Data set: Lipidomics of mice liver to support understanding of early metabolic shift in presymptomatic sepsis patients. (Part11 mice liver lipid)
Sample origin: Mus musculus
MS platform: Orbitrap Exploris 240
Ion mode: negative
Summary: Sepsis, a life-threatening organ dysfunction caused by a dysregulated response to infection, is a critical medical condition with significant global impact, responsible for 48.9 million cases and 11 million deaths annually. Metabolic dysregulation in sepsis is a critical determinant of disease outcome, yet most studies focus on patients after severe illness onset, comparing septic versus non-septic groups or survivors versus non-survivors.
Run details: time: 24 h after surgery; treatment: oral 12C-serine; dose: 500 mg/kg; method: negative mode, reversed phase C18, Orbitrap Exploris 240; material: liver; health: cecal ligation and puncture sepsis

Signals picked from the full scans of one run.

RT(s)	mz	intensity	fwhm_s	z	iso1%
141	606.038	2.3e5	4	1	41
141	524.111	2.1e5	4	1	45
141	294.885	1.8e5	104	-	-
141	533.117	1.3e5	4	-	-
141	645.992	1.3e5	3	1	37
141	203.074	1.1e5	5	-	-
141	544.039	8.4e4	4	-	-
142	465.110	2.5e5	4	1	32
142	502.086	1.1e5	4	-	-
142	389.076	1.0e5	5	-	-
142	534.118	7.9e4	3	-	-
142	229.920	6.6e4	46	-	-
142	398.132	3.2e5	3	1	27
142	441.207	2.2e5	3	1	21
142	444.068	1.2e5	5	-	-
142	737.092	1.1e5	4	-	-
142	452.100	1.1e5	3	-	-
142	413.213	1.1e5	3	-	-
142	607.136	9.6e4	3	-	-
142	421.227	9.3e4	5	-	-
142	308.907	8.5e4	166	-	-
142	533.236	8.4e4	3	-	-
142	675.123	7.6e4	3	-	-
142	727.476	6.6e4	3	-	-
143	440.074	4.1e5	5	1	20
143	450.103	1.6e5	3	-	-
143	279.233	1.6e5	3	-	-
143	424.156	1.1e5	3	-	-
143	421.138	1.0e5	4	-	-
143	219.892	6.4e4	4	-	-
144	671.100	7.7e4	3	1	60
144	623.090	3.7e5	3	1	43
145	651.103	2.0e5	5	1	50
146	494.325	7.4e4	4	1	27
150	207.837	1.7e5	41	-	-
150	229.874	7.4e4	48	-	-
153	313.054	6.5e4	48	-	-
154	230.766	6.9e4	36	-	-
154	204.974	1.5e5	46	-	-
155	607.059	6.7e4	4	1	44
158	341.049	3.3e5	38	-	-
160	465.304	3.6e5	5	1	30
167	257.819	1.2e5	32	-	-
167	209.834	6.8e4	39	-	-
167	205.840	1.9e5	36	-	-
168	299.002	3.6e5	49	1	8
168	502.138	8.5e4	30	-	-
169	221.842	2.7e5	32	-	-
169	228.960	1.7e5	34	-	-
169	254.957	1.3e5	31	-	-
169	255.822	1.2e5	30	-	-
169	215.868	1.2e5	38	-	-
169	217.866	8.2e4	36	-	-
169	261.892	7.5e4	33	-	-
173	310.858	7.4e4	6	-	-
174	203.087	3.5e5	4	-	-
174	203.074	1.8e5	5	-	-
174	761.022	1.3e5	5	-	-
174	201.071	1.3e5	5	-	-
174	1275.223	1.1e5	4	-	-
174	742.051	1.0e5	5	-	-
174	804.059	9.0e4	5	-	-
174	234.761	7.8e4	11	-	-
174	278.908	7.2e4	99	-	-
174	388.874	6.6e4	5	-	-
175	771.992	4.0e5	5	1	53
175	1290.277	4.0e5	3	1	90
175	769.995	3.4e5	5	1	54
175	297.047	3.0e5	4	-	-
175	794.032	2.5e5	5	1	60
175	732.022	1.7e5	4	1	62
175	1308.200	1.6e5	3	-	-
175	387.097	1.5e5	5	-	-
175	321.904	1.4e5	103	-	-
175	767.052	1.1e5	5	1	50
175	768.132	1.0e5	6	-	-
175	715.094	9.5e4	5	-	-
175	560.819	7.6e4	60	-	-
175	793.002	7.1e4	5	-	-
175	518.833	7.0e4	14	-	-
175	775.105	4.0e5	5	1	53
175	757.025	3.6e5	5	1	65
175	769.129	3.3e5	5	1	59
175	1310.202	3.1e5	3	1	61
175	1289.278	3.0e5	4	-	-
175	223.028	2.9e5	5	-	-
175	738.102	2.7e5	5	1	60
175	697.128	2.5e5	5	1	58
175	1309.203	2.3e5	3	-	-
175	741.134	1.5e5	5	1	62
175	1272.222	1.4e5	3	1	122
175	681.155	1.1e5	4	-	-
175	430.860	1.1e5	18	-	-
175	700.804	9.6e4	37	-	-
175	654.807	8.4e4	5	-	-
175	739.173	7.6e4	4	-	-
175	881.082	6.6e4	4	1	88
176	508.340	9.9e4	5	-	-
176	706.821	8.5e4	7	-	-
177	232.764	9.8e4	36	-	-
179	518.143	1.5e5	3	1	33
179	505.172	8.3e4	4	-	-
179	523.253	7.3e4	4	1	39
179	517.277	7.3e4	3	-	-
180	492.194	2.5e5	4	1	27
180	445.275	2.0e5	4	1	21
180	502.223	1.1e5	4	-	-
180	486.160	7.4e4	3	-	-
180	457.298	7.1e4	3	-	-
180	384.161	4.0e5	5	1	30
180	595.101	1.4e5	4	1	52
180	509.236	7.4e4	5	-	-
180	393.277	7.2e4	3	-	-
181	355.158	4.1e5	5	1	36
181	467.190	3.2e5	5	1	29
181	417.207	1.7e5	4	1	23
181	255.233	1.3e5	4	-	-
181	594.395	1.2e5	4	1	55
181	426.103	1.2e5	5	1	15
181	476.085	1.0e5	5	-	-
181	703.476	9.9e4	5	1	42
181	651.123	8.1e4	3	-	-
181	677.424	7.7e4	4	1	54
181	713.096	7.6e4	5	-	-
181	478.083	7.5e4	5	-	-
181	389.212	7.3e4	4	-	-
181	296.882	7.0e4	66	-	-
182	416.074	3.6e5	5	1	21
182	374.132	3.0e5	5	1	27
182	420.068	1.2e5	5	-	-
182	397.138	9.2e4	6	1	38
184	257.819	8.9e4	6	-	-
185	252.997	1.3e5	5	-	-
185	502.138	7.3e4	5	-	-
185	261.892	6.5e4	4	-	-
186	522.137	2.7e5	3	1	20
186	486.159	1.7e5	3	-	-
186	517.277	1.6e5	3	-	-
186	505.172	1.6e5	3	-	-
186	494.190	1.4e5	6	1	22
186	480.170	1.2e5	2	-	-
186	595.101	1.0e5	3	-	-
186	225.897	8.4e4	5	-	-
186	514.224	6.5e4	5	-	-
187	859.459	2.1e5	4	1	48
187	377.273	1.6e5	7	-	-
187	857.462	1.5e5	4	1	66
188	297.153	3.0e5	5	1	17
188	457.297	1.8e5	5	1	33
188	772.453	1.6e5	3	1	56
188	632.181	1.6e5	5	-	-
188	203.087	1.4e5	6	-	-
188	343.994	1.3e5	7	-	-
188	305.215	1.2e5	5	1	17
188	309.174	1.1e5	4	-	-
188	353.200	8.3e4	5	-	-
188	535.181	7.8e4	4	-	-
188	517.186	7.2e4	4	-	-
188	808.573	4.0e5	3	1	42
188	457.226	3.9e5	4	1	36
188	339.200	3.5e5	4	1	22
188	372.901	3.3e5	82	-	-
188	277.184	2.9e5	4	1	13
188	248.900	2.9e5	5	-	-
188	381.174	2.7e5	4	1	30
188	265.148	2.1e5	4	1	10
188	791.583	2.0e5	3	-	-
188	671.215	1.9e5	4	1	23
188	570.211	1.9e5	5	1	23
188	291.200	1.9e5	4	-	-
188	603.228	1.8e5	5	1	32
188	739.566	1.7e5	4	1	48
188	281.249	1.7e5	4	-	-
188	403.306	1.4e5	4	1	33
188	491.359	1.3e5	5	1	32
188	677.139	1.3e5	4	1	31
188	293.179	1.3e5	5	-	-
188	316.887	1.2e5	5	-	-
188	609.152	1.2e5	3	-	-
188	700.168	1.1e5	5	1	41
188	1005.499	1.1e5	3	1	38
188	487.322	9.7e4	5	1	36
188	204.957	9.1e4	15	-	-
188	541.166	9.0e4	3	-	-
188	519.186	8.9e4	4	1	36
188	417.112	8.5e4	3	-	-
188	1067.469	8.4e4	3	-	-
188	762.425	8.1e4	3	-	-
188	384.874	7.4e4	5	-	-
188	807.097	7.3e4	4	-	-
188	513.188	7.2e4	3	-	-
188	739.108	7.2e4	3	-	-
188	745.122	7.2e4	5	1	63
188	612.316	7.0e4	5	1	55
188	501.192	6.8e4	3	-	-
188	415.115	6.5e4	3	-	-
189	502.223	2.9e5	5	-	-
189	508.876	2.4e5	139	1	14
189	255.233	1.1e5	4	-	-
189	759.539	1.0e5	6	1	60
189	446.846	9.2e4	9	-	-
189	524.850	8.0e4	7	3	68
189	709.520	7.5e4	4	-	-
189	529.184	7.1e4	5	-	-
189	440.223	7.0e4	5	-	-
189	290.934	6.5e4	7	-	-
190	581.140	1.9e5	3	1	52
190	493.204	1.6e5	7	-	-
190	443.223	1.0e5	5	-	-
190	641.107	2.3e5	3	1	46
190	517.277	1.3e5	4	-	-
190	410.176	1.1e5	7	-	-
190	505.172	1.1e5	4	1	20
190	373.045	6.6e4	7	-	-
191	494.245	1.9e5	26	-	-
191	522.136	1.5e5	4	-	-
191	545.272	1.3e5	4	1	37
192	502.137	1.2e5	32	-	-
192	541.148	1.0e5	4	1	26
192	504.135	7.7e4	32	-	-
192	257.819	1.1e5	33	-	-
192	261.892	7.7e4	32	-	-
193	665.136	1.7e5	3	1	59
194	725.123	2.5e5	7	1	56
194	647.109	1.4e5	3	1	58
194	492.109	9.3e4	32	-	-
194	611.132	7.9e4	3	1	46
194	313.054	6.5e4	32	-	-
194	521.083	2.0e5	3	1	53
194	681.096	2.0e5	4	1	57
195	571.111	3.8e5	4	1	45
195	659.999	3.8e5	3	1	51
195	680.057	2.7e5	3	1	42
195	535.135	2.1e5	3	1	40
195	663.995	1.5e5	3	1	43
195	674.025	1.5e5	3	1	40
195	649.130	1.2e5	3	1	42
195	598.130	8.8e4	4	-	-
195	693.035	7.6e4	3	-	-
195	607.136	7.0e4	3	-	-
195	719.090	6.6e4	3	-	-
195	625.105	6.5e4	3	-	-
196	701.086	7.4e4	3	1	46
196	736.519	1.3e5	3	1	55
198	219.845	3.5e5	32	-	-
198	204.974	1.4e5	31	-	-
198	494.106	8.1e4	31	1	31
199	221.842	2.4e5	32	-	-
199	252.997	1.2e5	33	-	-
199	254.957	1.1e5	33	-	-
199	306.937	9.3e4	19	-	-
203	200.859	3.0e5	3	-	-
203	205.840	2.2e5	32	-	-
203	225.897	8.6e4	5	-	-
203	209.834	7.8e4	30	-	-
204	621.111	6.8e4	4	1	55
207	725.124	3.4e5	4	1	64
207	746.025	1.4e5	3	1	48
207	611.132	8.5e4	3	1	58
207	647.108	6.7e4	3	1	54
207	521.083	3.4e5	3	1	48
207	737.993	6.4e4	3	1	51
214	681.078	9.4e4	4	1	64
215	217.866	8.1e4	31	-	-
215	200.859	2.8e5	3	-	-
215	249.978	1.5e5	3	-	-
215	229.920	8.2e4	31	-	-
215	352.854	7.7e4	4	-	-
215	239.949	6.7e4	7	-	-
217	621.111	7.4e4	4	1	42
222	700.804	7.6e4	2	-	-
223	456.862	1.1e5	5	-	-
223	955.103	9.2e4	5	-	-
223	834.549	9.0e4	10	1	71
223	514.892	7.8e4	7	-	-
223	538.411	7.5e4	2	-	-
224	203.087	3.9e5	4	-	-
224	773.143	3.2e5	5	1	44
224	746.168	2.5e5	3	1	62
224	868.050	2.4e5	5	1	82
224	1422.263	2.3e5	3	1	89
224	806.041	1.5e5	5	1	81
224	872.045	1.5e5	5	-	-
224	297.047	1.5e5	4	-	-
224	854.051	1.5e5	3	1	56
224	241.057	1.5e5	4	-	-
224	756.174	1.4e5	4	-	-
224	797.164	1.2e5	3	-	-
224	850.008	1.0e5	5	-	-
224	706.821	1.0e5	8	-	-
224	227.496	9.4e4	5	-	-
224	300.902	9.2e4	18	-	-
224	224.028	7.6e4	5	-	-
224	765.153	7.4e4	4	-	-
224	362.873	7.2e4	9	-	-
224	489.828	7.0e4	5	-	-
224	867.128	3.6e5	5	1	80
224	1437.317	3.6e5	4	1	128
224	831.044	3.5e5	5	-	-
224	832.044	3.0e5	4	-	-
224	844.014	3.0e5	5	1	60
224	843.146	2.9e5	5	1	73
224	1457.240	2.7e5	3	1	135
224	771.146	2.4e5	5	1	64
224	201.071	2.3e5	5	-	-
224	240.059	2.2e5	3	-	-
224	1420.262	2.1e5	3	1	76
224	744.047	1.8e5	5	1	53
224	1456.238	1.8e5	3	-	-
224	755.175	1.7e5	3	-	-
224	203.074	1.6e5	5	-	-
224	815.153	1.5e5	5	1	71
224	841.071	1.5e5	3	1	61
224	446.906	1.2e5	68	-	-
224	757.173	1.2e5	3	-	-
224	736.015	1.0e5	4	-	-
224	842.150	9.3e4	3	-	-
224	368.889	9.2e4	127	-	-
225	519.103	3.6e5	4	1	34
225	812.115	2.7e5	5	1	64
225	590.446	1.6e5	3	-	-
225	816.069	1.2e5	3	1	64
225	447.063	1.1e5	3	-	-
225	554.869	9.3e4	8	-	-
225	644.851	8.6e4	8	-	-
225	891.169	7.2e4	6	-	-
226	498.847	9.5e4	9	-	-
226	524.850	7.1e4	6	-	-
226	647.127	6.6e4	3	-	-
227	559.216	2.7e5	6	1	40
227	443.247	9.5e4	4	-	-
227	767.486	7.5e4	4	-	-
227	568.112	6.7e4	4	-	-
230	791.486	1.0e5	5	1	42
230	794.498	6.8e4	4	1	42
232	755.115	1.1e5	4	1	66
234	492.109	7.7e4	15	-	-
236	841.502	1.5e5	5	1	48
236	494.106	6.7e4	56	1	31
238	602.446	1.0e5	6	-	-
238	560.435	9.5e4	5	1	35
240	445.239	1.2e5	5	1	29
240	448.100	9.8e4	6	1	24
240	731.508	6.9e4	4	1	51
240	444.106	3.7e5	5	1	21
240	495.221	2.6e5	5	1	30
240	412.192	2.6e5	5	1	24
240	402.163	2.0e5	4	1	24
240	454.134	1.0e5	5	1	28
240	504.116	6.9e4	5	-	-
240	491.359	6.5e4	4	1	34
241	595.101	3.7e5	4	1	56
241	383.189	2.5e5	5	-	-
241	384.196	1.1e5	5	-	-
241	425.170	9.1e4	5	1	27
241	221.889	7.6e4	11	-	-
241	219.892	6.8e4	14	-	-
242	721.127	7.8e4	5	1	69
242	755.115	7.7e4	4	1	61
242	200.859	6.5e4	3	-	-
243	885.489	9.1e4	5	1	55
243	229.920	7.4e4	55	-	-
245	546.174	1.0e5	4	1	26
246	221.842	2.4e5	58	-	-
246	510.197	9.0e4	4	1	31
246	818.066	7.8e4	4	1	70
246	799.141	3.3e5	5	1	67
246	764.550	1.3e5	5	1	55
246	271.007	9.3e4	58	-	-
246	607.328	7.6e4	55	-	-
248	739.156	3.8e5	4	1	54
248	215.868	1.3e5	57	-	-
248	748.052	1.1e5	4	1	56
248	209.834	8.2e4	41	-	-
248	225.897	6.9e4	28	-	-
249	758.081	6.7e4	3	1	52
250	743.486	9.7e4	5	1	47
251	228.846	6.5e4	37	-	-
254	604.461	1.4e5	5	1	36
254	800.142	6.6e4	5	-	-
256	793.502	2.0e5	5	1	49
259	229.874	7.2e4	92	-	-
260	574.451	3.7e5	5	1	38
260	907.112	1.2e5	7	-	-
260	671.099	1.2e5	5	-	-
260	672.100	8.3e4	6	1	68
263	916.008	9.4e4	6	-	-
263	908.112	6.5e4	7	1	48
264	905.113	1.8e5	7	1	80
264	831.112	9.9e4	6	1	63
264	837.489	7.5e4	4	-	-
264	800.142	6.9e4	6	-	-
265	755.962	1.3e5	5	1	54
265	855.502	1.0e5	4	1	53
266	763.992	4.1e5	5	1	57
266	727.101	2.9e5	4	1	67
266	774.021	1.9e5	4	1	61
266	767.987	1.8e5	4	1	47
266	753.965	9.2e4	5	-	-
266	769.148	7.7e4	4	1	53
